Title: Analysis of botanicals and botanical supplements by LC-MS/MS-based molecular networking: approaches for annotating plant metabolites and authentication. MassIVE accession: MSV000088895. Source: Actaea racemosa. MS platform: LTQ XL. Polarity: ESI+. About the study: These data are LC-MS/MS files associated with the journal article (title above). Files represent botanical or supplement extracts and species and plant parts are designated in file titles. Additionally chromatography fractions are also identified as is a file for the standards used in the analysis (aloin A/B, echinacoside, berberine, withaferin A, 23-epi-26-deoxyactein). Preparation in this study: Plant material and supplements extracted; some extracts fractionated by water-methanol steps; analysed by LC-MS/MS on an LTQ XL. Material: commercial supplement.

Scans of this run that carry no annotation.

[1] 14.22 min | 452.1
218.1 : 0.049
250.1 : 0.467
320.1 : 0.032
360.1 : 0.033
364.2 : 0.025
392.2 : 0.029
402.2 : 0.066
406.3 : 0.145
416.3 : 0.033
434.3 : 1.000

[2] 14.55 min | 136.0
78.9 : 0.190
91.0 : 0.145
93.0 : 0.307
94.0 : 0.249
103.8 : 0.930
106.9 : 0.865
117.8 : 0.647
118.9 : 0.286
122.0 : 0.180
135.8 : 1.000

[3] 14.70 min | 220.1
119.0 : 0.049
137.0 : 0.454
161.1 : 0.047
173.3 : 0.036
188.2 : 0.039
192.1 : 0.042
203.1 : 1.000
204.2 : 0.158
205.2 : 0.025
220.2 : 0.213

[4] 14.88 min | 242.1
157.1 : 0.275
159.1 : 0.263
170.0 : 0.272
183.0 : 0.256
185.0 : 0.338
197.8 : 0.237
209.1 : 0.243
213.1 : 0.519
223.1 : 1.000
224.0 : 0.766

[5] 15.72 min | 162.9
104.9 : 0.138
106.9 : 0.104
121.1 : 0.090
131.0 : 0.117
132.5 : 0.097
133.1 : 0.126
134.9 : 0.144
145.0 : 1.000
149.1 : 0.116
163.1 : 0.120

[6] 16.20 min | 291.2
147.1 : 0.128
149.1 : 0.116
165.1 : 0.129
181.1 : 0.151
231.2 : 0.179
232.4 : 0.157
233.2 : 0.405
259.0 : 0.135
263.2 : 0.188
273.1 : 1.000

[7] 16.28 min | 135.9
93.1 : 0.292
102.9 : 0.217
103.9 : 0.419
106.9 : 0.643
117.2 : 0.132
117.9 : 0.700
118.9 : 0.293
121.0 : 0.230
128.6 : 0.172
136.1 : 1.000

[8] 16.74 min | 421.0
284.3 : 0.465
314.2 : 0.525
359.2 : 0.686
361.1 : 0.959
363.2 : 1.000
374.5 : 0.660
388.0 : 0.528
402.6 : 0.957
404.2 : 0.442
413.7 : 0.482

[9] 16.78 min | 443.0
292.1 : 0.260
306.2 : 0.260
398.4 : 0.240
407.3 : 0.261
410.3 : 0.287
411.4 : 0.410
424.4 : 1.000
425.2 : 0.849
428.0 : 0.366
434.0 : 0.320

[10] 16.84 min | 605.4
185.0 : 0.060
309.2 : 0.094
429.5 : 0.079
442.2 : 0.061
443.3 : 1.000
444.3 : 0.173
573.4 : 0.070
574.4 : 0.103
587.3 : 0.137
589.9 : 0.064

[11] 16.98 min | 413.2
269.2 : 0.277
301.1 : 0.346
336.2 : 0.237
339.1 : 0.270
355.2 : 0.278
381.1 : 0.629
394.4 : 0.535
395.3 : 1.000
396.1 : 0.301
399.6 : 0.221

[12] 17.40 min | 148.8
93.0 : 0.068
106.9 : 0.122
116.3 : 0.076
117.0 : 1.000
120.1 : 0.084
121.1 : 0.330
130.9 : 0.105
133.1 : 0.306
134.4 : 0.050
149.0 : 0.058

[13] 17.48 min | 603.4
185.0 : 0.213
309.2 : 0.323
427.5 : 0.741
440.5 : 0.290
441.3 : 1.000
571.5 : 0.202
572.4 : 0.397
584.4 : 0.323
585.3 : 0.253
593.7 : 0.247

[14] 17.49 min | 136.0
79.9 : 0.122
92.7 : 0.218
103.3 : 0.110
103.9 : 0.525
105.9 : 0.147
107.1 : 0.959
107.9 : 0.488
117.8 : 1.000
119.0 : 0.292
136.0 : 0.494

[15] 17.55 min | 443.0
327.0 : 0.441
365.6 : 0.479
383.3 : 0.598
385.3 : 0.597
397.2 : 0.508
406.3 : 0.406
410.2 : 0.538
424.3 : 0.963
425.3 : 1.000
433.5 : 0.654

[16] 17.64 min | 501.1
339.2 : 0.167
347.2 : 1.000
349.5 : 0.143
465.3 : 0.153
468.2 : 0.234
469.3 : 0.273
482.3 : 0.251
483.3 : 0.432
484.3 : 0.164
491.4 : 0.187

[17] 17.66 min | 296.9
209.1 : 0.483
238.8 : 0.180
239.5 : 0.170
251.0 : 0.241
264.4 : 0.193
265.1 : 1.000
278.2 : 0.300
279.1 : 0.728
281.1 : 0.380
282.4 : 0.157

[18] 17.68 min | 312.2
177.1 : 0.069
250.1 : 0.090
251.5 : 0.122
252.3 : 0.063
253.2 : 0.116
279.4 : 0.454
280.1 : 1.000
293.5 : 0.200
294.3 : 0.300
297.7 : 0.396

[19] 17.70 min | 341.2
209.1 : 0.616
253.2 : 0.569
267.3 : 0.208
281.1 : 0.259
283.0 : 0.211
295.1 : 0.216
309.2 : 0.916
313.2 : 0.204
323.1 : 1.000
324.3 : 0.460

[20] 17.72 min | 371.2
169.0 : 0.055
225.0 : 0.160
243.1 : 0.046
283.1 : 0.058
297.2 : 0.030
313.2 : 0.033
339.2 : 0.190
353.3 : 0.118
355.1 : 1.000
361.7 : 0.030

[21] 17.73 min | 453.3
307.1 : 0.937
308.2 : 0.122
322.3 : 0.150
349.3 : 0.102
365.3 : 0.154
395.2 : 0.084
407.5 : 0.079
409.1 : 0.065
421.1 : 0.181
435.4 : 1.000

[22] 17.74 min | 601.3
229.0 : 0.067
233.0 : 0.048
395.2 : 0.958
396.2 : 0.194
439.1 : 1.000
440.2 : 0.160
541.2 : 0.037
565.2 : 0.056
569.7 : 0.039
582.9 : 0.085

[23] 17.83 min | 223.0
160.9 : 0.160
163.0 : 0.260
165.0 : 0.400
179.5 : 0.165
181.1 : 0.231
191.0 : 0.372
194.8 : 0.629
205.1 : 0.576
207.0 : 1.000
208.2 : 0.257

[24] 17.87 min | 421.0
268.1 : 0.337
323.2 : 0.405
361.3 : 0.513
363.2 : 1.000
377.3 : 0.423
388.2 : 0.426
390.0 : 0.376
402.4 : 0.531
403.3 : 0.922
404.4 : 0.442

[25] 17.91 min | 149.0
92.9 : 0.044
107.0 : 0.066
116.9 : 1.000
121.1 : 0.162
130.9 : 0.101
134.9 : 0.022
148.8 : 0.033

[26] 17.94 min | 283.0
134.0 : 0.132
209.1 : 0.392
237.1 : 0.220
241.2 : 0.141
247.3 : 0.302
250.2 : 0.400
251.1 : 0.647
264.3 : 0.321
265.2 : 1.000
267.9 : 0.144

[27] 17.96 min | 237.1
177.2 : 0.245
179.1 : 0.678
180.1 : 0.253
205.0 : 0.573
206.1 : 0.162
207.1 : 1.000
209.0 : 0.175
218.9 : 0.536
222.2 : 0.172
223.1 : 0.245

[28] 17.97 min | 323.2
235.2 : 0.172
249.2 : 0.146
251.0 : 0.132
263.2 : 0.275
265.2 : 0.290
276.8 : 0.190
291.1 : 1.000
304.3 : 0.184
305.2 : 0.482
308.8 : 0.184

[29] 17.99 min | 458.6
323.2 : 0.337
383.1 : 0.385
401.2 : 0.393
412.3 : 0.396
415.2 : 0.469
426.1 : 0.502
426.9 : 0.411
440.3 : 1.000
441.3 : 0.433
443.2 : 0.597

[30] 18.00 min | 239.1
131.1 : 0.186
155.1 : 0.214
181.1 : 0.310
196.2 : 0.192
207.0 : 0.707
208.3 : 0.405
209.1 : 0.532
211.2 : 0.292
221.0 : 1.000
224.0 : 0.213

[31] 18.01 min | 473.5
413.2 : 0.124
427.2 : 1.000
432.4 : 0.142
441.1 : 0.344
444.3 : 0.260
445.0 : 0.174
455.1 : 0.375
456.3 : 0.179
458.3 : 0.160
464.0 : 0.126

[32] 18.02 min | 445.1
251.0 : 0.211
383.1 : 0.300
401.1 : 0.339
412.3 : 0.430
413.3 : 1.000
426.1 : 0.273
427.2 : 0.714
429.1 : 0.490
429.9 : 0.284
430.8 : 0.448

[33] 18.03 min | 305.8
208.2 : 0.097
221.1 : 0.067
233.0 : 0.102
269.1 : 0.078
273.4 : 0.273
274.1 : 1.000
287.3 : 0.355
288.1 : 0.165
291.8 : 0.164
296.9 : 0.080

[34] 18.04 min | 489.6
283.3 : 0.537
310.3 : 0.550
328.1 : 0.400
392.1 : 0.226
431.5 : 0.224
445.3 : 0.304
448.1 : 0.421
457.3 : 0.329
471.2 : 1.000
472.4 : 0.490

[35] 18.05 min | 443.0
177.0 : 0.044
380.3 : 0.026
383.3 : 0.023
406.1 : 0.243
407.1 : 0.372
411.1 : 1.000
424.1 : 0.514
425.1 : 0.883
427.7 : 0.093
428.8 : 0.609

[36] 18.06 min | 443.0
177.0 : 0.052
380.1 : 0.040
381.2 : 0.028
406.1 : 0.195
407.1 : 0.376
411.1 : 1.000
424.2 : 0.616
425.1 : 0.648
427.7 : 0.073
428.8 : 0.438

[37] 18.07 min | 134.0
77.9 : 0.207
102.0 : 0.087
104.9 : 0.131
105.9 : 1.000
107.9 : 0.024
134.0 : 0.080

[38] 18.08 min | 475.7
282.0 : 0.025
357.1 : 0.026
442.5 : 0.168
443.2 : 1.000
457.3 : 0.065
458.1 : 0.038
459.3 : 0.053
460.0 : 0.135
460.8 : 0.101
475.4 : 0.039

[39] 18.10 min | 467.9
272.9 : 0.060
305.2 : 0.229
306.3 : 0.053
423.1 : 0.085
427.1 : 1.000
435.3 : 0.067
444.0 : 0.126
444.8 : 0.375
449.3 : 0.209
450.3 : 0.073

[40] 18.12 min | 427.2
185.1 : 0.027
200.0 : 0.030
215.0 : 0.437
233.0 : 1.000
250.8 : 0.178
365.0 : 0.068
383.0 : 0.546
399.6 : 0.048
400.7 : 0.067
409.2 : 0.132

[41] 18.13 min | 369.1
209.1 : 0.228
239.2 : 0.237
309.1 : 0.442
311.2 : 0.611
325.2 : 0.403
337.2 : 0.646
346.8 : 0.361
350.3 : 0.535
351.1 : 1.000
353.0 : 0.204

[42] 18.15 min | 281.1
193.0 : 0.109
221.0 : 0.042
223.1 : 0.064
235.1 : 0.038
237.2 : 0.039
248.9 : 1.000
262.2 : 0.029
263.0 : 0.158
265.2 : 0.080
266.9 : 0.603

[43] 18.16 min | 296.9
209.1 : 0.077
237.0 : 0.063
238.1 : 0.037
239.1 : 0.129
264.9 : 1.000
278.2 : 0.057
279.2 : 0.201
281.1 : 0.086
282.2 : 0.055
282.9 : 0.114

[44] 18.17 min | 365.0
185.0 : 0.716
203.1 : 1.000
305.1 : 0.334
307.2 : 0.278
319.1 : 0.248
333.3 : 0.110
334.2 : 0.076
346.7 : 0.205
347.3 : 0.162
356.1 : 0.067

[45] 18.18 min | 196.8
123.0 : 0.212
139.0 : 0.203
153.0 : 0.136
155.0 : 0.213
164.9 : 0.213
167.0 : 0.221
178.0 : 0.664
179.1 : 1.000
181.0 : 0.112
182.1 : 0.119

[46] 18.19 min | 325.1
130.9 : 0.313
233.1 : 0.110
237.1 : 0.238
251.2 : 0.125
265.1 : 0.211
267.1 : 0.268
293.1 : 0.712
306.2 : 0.298
307.2 : 1.000
310.4 : 0.179

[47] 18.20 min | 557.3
203.1 : 1.000
395.3 : 0.811
420.4 : 0.570
497.2 : 0.543
498.4 : 0.480
511.0 : 0.687
513.3 : 0.527
538.4 : 0.807
539.3 : 0.986
540.4 : 0.813

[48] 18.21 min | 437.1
293.1 : 0.245
329.1 : 0.094
349.0 : 0.106
375.3 : 1.000
377.2 : 0.358
379.2 : 0.094
391.0 : 0.103
405.3 : 0.112
418.2 : 0.104
419.3 : 0.233

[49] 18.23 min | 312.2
253.1 : 0.040
254.2 : 0.035
256.4 : 0.041
276.1 : 0.043
279.4 : 0.107
280.1 : 1.000
293.5 : 0.034
294.2 : 0.219
297.2 : 0.099
298.0 : 0.171

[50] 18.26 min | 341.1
181.0 : 0.175
183.1 : 0.380
209.1 : 0.810
253.2 : 0.270
267.0 : 0.221
281.2 : 0.216
283.2 : 0.224
309.1 : 1.000
322.5 : 0.374
323.2 : 0.669

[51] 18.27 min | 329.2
123.0 : 0.143
137.0 : 0.292
181.1 : 0.338
183.1 : 0.340
197.0 : 0.282
255.1 : 1.000
283.2 : 0.252
297.2 : 0.247
310.3 : 0.205
311.2 : 0.292

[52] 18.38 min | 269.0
135.8 : 0.451
181.0 : 0.239
195.1 : 0.281
209.2 : 0.356
211.0 : 0.185
227.0 : 0.265
232.8 : 0.209
237.1 : 0.653
250.6 : 0.347
251.2 : 1.000

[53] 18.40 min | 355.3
266.9 : 1.000
268.1 : 0.051
281.1 : 0.058
285.0 : 0.182
297.2 : 0.066
309.1 : 0.053
323.1 : 0.087
325.2 : 0.074
337.2 : 0.217
338.2 : 0.048

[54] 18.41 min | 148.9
80.8 : 0.047
92.9 : 0.082
104.8 : 0.052
107.0 : 0.125
116.9 : 1.000
121.0 : 0.197
130.8 : 0.084
132.8 : 0.054
134.0 : 0.036
149.0 : 0.078

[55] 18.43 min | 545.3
383.2 : 0.158
391.2 : 1.000
392.2 : 0.292
408.5 : 0.202
487.4 : 0.220
501.3 : 0.260
509.1 : 0.163
512.5 : 0.157
527.3 : 0.283
528.3 : 0.157

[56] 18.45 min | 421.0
270.2 : 0.239
361.3 : 0.197
363.0 : 0.542
377.1 : 0.213
388.3 : 0.336
389.3 : 0.597
402.1 : 0.704
403.1 : 1.000
405.7 : 0.430
412.0 : 0.224

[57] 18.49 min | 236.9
123.0 : 0.211
177.2 : 0.189
179.1 : 0.358
195.2 : 0.156
205.0 : 0.468
207.0 : 1.000
218.1 : 0.182
219.2 : 0.476
221.0 : 0.125
223.1 : 0.145

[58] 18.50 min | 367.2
209.1 : 0.292
267.1 : 0.268
279.2 : 0.269
293.2 : 0.430
307.1 : 0.738
308.3 : 0.313
309.2 : 1.000
321.3 : 0.299
335.2 : 0.824
349.2 : 0.976

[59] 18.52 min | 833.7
596.6 : 0.035
671.4 : 0.115
755.5 : 0.211
756.4 : 0.097
773.6 : 0.349
774.7 : 0.049
796.8 : 0.041
815.6 : 1.000
816.6 : 0.198
833.6 : 0.264

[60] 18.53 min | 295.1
123.0 : 0.117
181.1 : 0.211
195.1 : 0.115
207.1 : 0.101
219.1 : 0.087
220.9 : 0.095
235.2 : 0.065
237.1 : 1.000
263.0 : 0.170
277.2 : 0.340

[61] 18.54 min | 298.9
211.0 : 0.598
240.9 : 0.348
253.2 : 0.480
255.1 : 0.353
257.0 : 0.296
266.0 : 0.741
267.1 : 0.870
280.1 : 0.760
281.2 : 1.000
283.0 : 0.490

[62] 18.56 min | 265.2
149.1 : 0.156
177.1 : 0.305
190.1 : 0.176
205.1 : 0.179
207.2 : 0.402
219.0 : 0.333
233.0 : 0.595
247.1 : 1.000
250.6 : 0.212
265.1 : 0.492

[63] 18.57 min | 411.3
323.1 : 0.377
351.2 : 0.466
352.3 : 0.205
353.2 : 0.258
365.1 : 0.211
367.3 : 0.186
379.0 : 0.545
381.2 : 0.508
393.2 : 1.000
394.2 : 0.277

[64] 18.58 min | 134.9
78.8 : 0.048
89.9 : 0.020
92.9 : 0.108
101.8 : 0.044
102.9 : 0.285
106.9 : 1.000
114.1 : 0.022
116.8 : 0.457
134.9 : 0.089

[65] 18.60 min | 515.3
361.2 : 1.000
369.2 : 0.688
454.9 : 0.362
483.1 : 0.259
496.7 : 0.183
497.3 : 0.409
498.4 : 0.290
500.0 : 0.310
505.4 : 0.184
515.2 : 0.195

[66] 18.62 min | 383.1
280.8 : 0.330
290.5 : 0.367
293.0 : 0.364
294.6 : 0.507
309.1 : 0.534
323.1 : 0.424
325.2 : 0.588
351.2 : 1.000
364.2 : 0.542
365.2 : 0.971

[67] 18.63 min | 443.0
197.1 : 0.381
357.1 : 0.419
383.3 : 0.447
397.0 : 0.398
410.2 : 0.704
411.1 : 0.925
414.3 : 0.444
424.1 : 0.888
425.3 : 1.000
433.4 : 0.349

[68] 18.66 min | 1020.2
482.5 : 0.324
959.5 : 0.217
962.1 : 0.588
983.5 : 0.403
988.4 : 0.311
991.9 : 0.229
993.6 : 0.790
1000.1 : 0.461
1001.7 : 0.482
1002.6 : 1.000

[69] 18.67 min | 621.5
381.2 : 0.531
382.3 : 0.118
441.4 : 0.919
442.3 : 0.206
470.4 : 0.351
488.3 : 0.121
561.4 : 1.000
562.5 : 0.232
602.5 : 0.237
603.5 : 0.128

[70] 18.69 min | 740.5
321.2 : 0.070
471.4 : 0.085
530.5 : 0.350
547.5 : 0.067
548.5 : 0.279
662.6 : 0.581
679.6 : 0.191
680.5 : 1.000
681.7 : 0.083
722.5 : 0.085

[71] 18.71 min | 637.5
578.5 : 0.770
579.4 : 0.976
590.5 : 0.638
591.1 : 0.915
601.6 : 0.840
605.4 : 0.783
606.5 : 0.644
618.7 : 1.000
619.6 : 0.905
625.9 : 0.709

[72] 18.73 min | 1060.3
663.3 : 0.567
750.8 : 0.700
925.3 : 0.301
992.2 : 0.544
1036.5 : 0.615
1040.1 : 0.523
1040.9 : 0.349
1042.6 : 0.454
1044.0 : 1.000
1046.7 : 0.467

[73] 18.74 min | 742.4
531.5 : 0.021
532.4 : 0.088
549.5 : 0.037
550.5 : 0.066
663.6 : 0.048
664.6 : 0.245
681.7 : 0.189
682.6 : 1.000

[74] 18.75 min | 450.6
279.9 : 0.409
331.3 : 0.741
389.3 : 0.958
391.2 : 0.553
392.6 : 0.502
393.5 : 0.419
405.2 : 1.000
419.3 : 0.822
432.2 : 0.925
433.2 : 0.786

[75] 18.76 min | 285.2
197.0 : 0.232
211.1 : 0.445
239.0 : 0.295
241.0 : 0.310
243.0 : 0.198
252.5 : 0.201
253.2 : 0.350
257.1 : 0.285
267.1 : 1.000
269.1 : 0.332

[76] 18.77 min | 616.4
269.3 : 0.198
281.2 : 0.262
299.3 : 0.351
359.2 : 1.000
377.3 : 0.136
419.1 : 0.480
466.3 : 0.117
556.4 : 0.090
572.3 : 0.223
598.4 : 0.407

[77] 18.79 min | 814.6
586.5 : 0.047
604.5 : 0.213
622.5 : 0.439
664.5 : 0.056
690.5 : 0.068
736.4 : 0.166
750.6 : 0.046
754.6 : 1.000
778.4 : 0.130
796.5 : 0.148

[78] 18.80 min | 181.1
93.1 : 0.075
120.9 : 0.224
123.0 : 1.000
124.9 : 0.055
135.0 : 0.195
137.2 : 0.050
148.9 : 0.099
153.1 : 0.122
163.0 : 0.618
181.1 : 0.053

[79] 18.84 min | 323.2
209.1 : 0.273
223.1 : 0.223
235.1 : 0.167
249.1 : 0.261
263.2 : 0.222
265.1 : 0.664
291.1 : 0.638
305.1 : 1.000
308.3 : 0.155
313.8 : 0.146

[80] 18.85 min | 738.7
528.4 : 0.653
529.5 : 0.292
546.4 : 1.000
547.6 : 0.186
606.4 : 0.449
660.5 : 0.345
661.5 : 0.130
678.5 : 0.956
679.5 : 0.445
720.7 : 0.166

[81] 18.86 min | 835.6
694.6 : 0.022
712.7 : 0.025
738.7 : 0.025
756.0 : 0.063
756.6 : 0.367
757.6 : 0.140
774.5 : 0.632
775.6 : 0.179
816.6 : 1.000
817.6 : 0.290

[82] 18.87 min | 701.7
213.2 : 0.092
579.7 : 0.048
623.5 : 0.258
624.6 : 0.076
641.5 : 0.493
642.6 : 0.083
665.3 : 0.050
683.6 : 1.000
684.7 : 0.168
701.5 : 0.241

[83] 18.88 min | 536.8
374.1 : 0.666
464.6 : 0.523
490.4 : 0.595
491.3 : 0.650
504.6 : 0.682
505.2 : 0.799
518.3 : 0.656
519.3 : 1.000
520.1 : 0.574
527.7 : 0.587

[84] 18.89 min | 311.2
137.0 : 0.092
166.0 : 0.098
195.1 : 0.218
221.1 : 0.090
237.2 : 0.290
251.1 : 0.148
252.1 : 1.000
253.2 : 0.214
279.0 : 0.657
293.3 : 0.286

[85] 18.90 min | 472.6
342.5 : 0.380
355.9 : 0.476
415.4 : 0.643
427.2 : 0.671
440.3 : 1.000
441.5 : 0.606
454.3 : 0.773
455.4 : 0.969
463.0 : 0.718
472.4 : 0.517

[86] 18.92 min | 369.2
237.2 : 0.246
281.0 : 0.238
295.2 : 0.328
309.2 : 0.419
311.1 : 0.616
323.2 : 0.420
327.2 : 0.193
337.2 : 0.693
351.3 : 1.000
359.5 : 0.201

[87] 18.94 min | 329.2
136.8 : 0.134
183.0 : 0.151
197.0 : 0.118
226.1 : 0.116
238.9 : 0.158
255.2 : 1.000
268.3 : 0.123
285.4 : 0.154
297.0 : 0.345
311.2 : 0.271

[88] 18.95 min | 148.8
93.0 : 0.047
107.0 : 0.078
116.9 : 1.000
120.3 : 0.034
121.0 : 0.180
126.0 : 0.041
130.9 : 0.090
133.0 : 0.040
134.0 : 0.072
149.1 : 0.107

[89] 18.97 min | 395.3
233.0 : 0.376
293.3 : 0.464
307.2 : 0.739
337.4 : 0.788
349.2 : 0.392
359.2 : 0.505
363.2 : 0.836
376.6 : 0.426
377.2 : 1.000
378.3 : 0.399

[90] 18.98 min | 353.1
265.0 : 0.734
279.2 : 0.556
293.1 : 0.572
294.5 : 0.555
295.3 : 0.976
320.4 : 0.305
321.3 : 0.571
334.1 : 0.430
335.2 : 1.000
353.5 : 0.295

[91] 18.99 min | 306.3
246.2 : 0.371
248.0 : 0.383
248.9 : 0.281
264.1 : 0.727
274.1 : 0.627
287.3 : 0.267
288.3 : 1.000
289.1 : 0.758
291.9 : 0.634
297.3 : 0.248

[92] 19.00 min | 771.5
502.6 : 0.128
634.5 : 0.211
652.6 : 0.177
693.6 : 0.202
694.6 : 0.249
711.5 : 1.000
712.5 : 0.078
752.5 : 0.133
753.4 : 0.157
754.5 : 0.237

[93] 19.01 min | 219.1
120.9 : 0.041
161.1 : 0.082
172.9 : 0.088
175.0 : 0.063
176.9 : 0.047
187.0 : 0.095
188.1 : 0.052
190.9 : 0.101
201.2 : 0.248
203.0 : 1.000

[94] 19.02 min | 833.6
641.5 : 0.027
670.7 : 0.030
671.6 : 0.027
693.5 : 0.023
737.6 : 0.036
755.5 : 0.562
773.6 : 0.866
774.7 : 0.054
815.6 : 1.000
816.7 : 0.063

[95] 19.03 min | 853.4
515.4 : 1.000
516.4 : 0.270
587.4 : 0.079
721.4 : 0.475
722.3 : 0.280
794.0 : 0.080
808.7 : 0.096
834.7 : 0.115
836.5 : 0.096
853.3 : 0.220

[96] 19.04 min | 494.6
358.2 : 0.358
367.2 : 0.331
435.3 : 0.298
437.3 : 0.351
448.0 : 0.468
462.2 : 0.461
463.3 : 1.000
476.2 : 0.569
477.4 : 0.936
486.2 : 0.438

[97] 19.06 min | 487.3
334.3 : 0.157
355.1 : 0.125
369.4 : 0.587
433.4 : 0.179
434.4 : 0.118
441.3 : 0.298
451.4 : 0.437
455.3 : 0.137
469.4 : 1.000
471.6 : 0.329

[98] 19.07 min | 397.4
253.2 : 0.213
309.3 : 0.468
322.6 : 0.201
323.3 : 0.162
337.1 : 0.390
339.3 : 0.238
340.3 : 0.197
351.2 : 0.195
365.1 : 0.535
379.3 : 1.000

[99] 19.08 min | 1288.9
951.5 : 0.469
1050.9 : 0.322
1179.5 : 0.366
1201.9 : 0.524
1252.4 : 0.392
1259.8 : 0.562
1264.1 : 0.976
1270.9 : 0.738
1273.9 : 1.000
1278.8 : 0.524

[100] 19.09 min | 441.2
269.1 : 0.334
297.1 : 0.332
367.3 : 0.297
381.2 : 0.431
382.3 : 0.500
383.2 : 0.641
395.0 : 0.412
409.2 : 0.620
422.5 : 0.508
423.4 : 1.000

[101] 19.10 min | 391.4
263.3 : 0.239
324.2 : 0.273
329.6 : 0.268
333.2 : 0.525
345.2 : 0.337
346.2 : 0.256
355.3 : 0.221
359.2 : 0.524
373.2 : 1.000
374.4 : 0.359

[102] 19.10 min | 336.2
247.1 : 0.281
277.1 : 1.000
289.3 : 0.194
303.2 : 0.571
305.1 : 0.265
317.1 : 0.514
318.1 : 0.327
319.2 : 0.279
321.1 : 0.353
322.3 : 0.278

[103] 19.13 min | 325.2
201.1 : 0.076
227.0 : 0.074
237.2 : 0.071
265.1 : 0.248
267.2 : 0.076
279.0 : 0.065
293.2 : 0.674
297.2 : 0.109
307.1 : 1.000
310.2 : 0.070

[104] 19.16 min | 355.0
161.1 : 0.089
267.0 : 1.000
284.9 : 0.270
295.2 : 0.091
297.2 : 0.141
309.2 : 0.202
323.1 : 0.248
336.3 : 0.109
337.2 : 0.800
339.2 : 0.126

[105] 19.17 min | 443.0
369.3 : 0.408
381.6 : 0.326
383.2 : 0.732
385.1 : 0.752
397.1 : 0.660
410.0 : 0.501
411.3 : 0.801
414.1 : 0.482
424.3 : 0.379
425.2 : 1.000

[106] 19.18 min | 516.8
418.8 : 1.000
441.4 : 0.580
470.3 : 0.610
471.2 : 0.478
481.0 : 0.375
484.2 : 0.526
487.1 : 0.558
498.3 : 0.842
499.3 : 0.704
507.9 : 0.388

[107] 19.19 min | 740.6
512.6 : 0.082
530.5 : 0.207
531.6 : 0.051
548.5 : 0.347
549.6 : 0.099
662.6 : 0.455
663.7 : 0.091
680.5 : 1.000
681.6 : 0.190
722.5 : 0.057

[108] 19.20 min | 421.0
353.1 : 0.259
361.1 : 0.322
362.3 : 0.258
363.3 : 0.534
374.0 : 0.398
375.2 : 0.386
385.6 : 0.237
388.3 : 0.265
402.3 : 0.361
403.4 : 1.000

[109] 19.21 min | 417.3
192.1 : 0.073
329.3 : 0.116
355.3 : 0.285
357.2 : 0.116
367.2 : 0.719
373.4 : 0.125
385.3 : 0.106
387.1 : 0.526
399.1 : 1.000
400.2 : 0.150

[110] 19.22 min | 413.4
281.0 : 0.369
323.4 : 0.668
339.1 : 0.622
353.3 : 0.402
368.1 : 0.651
370.1 : 0.374
381.1 : 0.858
382.1 : 0.458
395.3 : 1.000
396.2 : 0.497

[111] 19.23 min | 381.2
209.2 : 0.306
245.1 : 0.242
267.2 : 0.258
293.2 : 0.397
320.4 : 0.287
321.2 : 0.679
323.1 : 1.000
349.2 : 0.440
362.5 : 0.360
363.2 : 0.881

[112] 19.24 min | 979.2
918.4 : 0.319
925.4 : 0.459
942.8 : 0.862
952.6 : 0.307
958.4 : 0.349
960.5 : 0.647
961.7 : 1.000
964.4 : 0.555
966.6 : 0.384
973.2 : 0.334

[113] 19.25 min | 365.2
184.9 : 0.417
202.9 : 1.000
265.2 : 0.120
297.1 : 0.198
305.2 : 0.317
307.2 : 0.429
333.1 : 0.228
346.5 : 0.215
347.3 : 0.595
356.1 : 0.144

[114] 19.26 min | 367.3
222.7 : 0.157
265.2 : 0.186
279.0 : 0.291
293.2 : 0.296
304.8 : 0.177
307.1 : 0.675
309.1 : 1.000
321.2 : 0.163
335.3 : 0.427
349.1 : 0.956

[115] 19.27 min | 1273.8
951.2 : 0.648
1019.8 : 0.582
1218.7 : 1.000
1230.8 : 0.649
1239.0 : 0.797
1249.3 : 0.816
1253.5 : 0.627
1255.8 : 0.614
1256.7 : 0.923
1258.9 : 0.881

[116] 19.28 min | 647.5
360.3 : 0.085
362.4 : 0.153
468.2 : 0.223
510.3 : 0.255
523.3 : 0.419
524.4 : 0.131
629.3 : 0.198
632.4 : 0.187
638.8 : 0.086
647.3 : 1.000

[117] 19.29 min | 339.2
177.1 : 0.453
251.2 : 0.245
265.1 : 0.213
279.2 : 0.570
280.3 : 0.265
281.4 : 0.201
306.2 : 0.247
307.2 : 0.652
320.0 : 0.456
321.1 : 1.000

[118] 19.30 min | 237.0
163.1 : 0.066
177.1 : 1.000
179.0 : 0.178
195.1 : 0.056
205.0 : 0.146
207.1 : 0.324
209.1 : 0.061
217.9 : 0.093
219.1 : 0.198
223.0 : 0.067
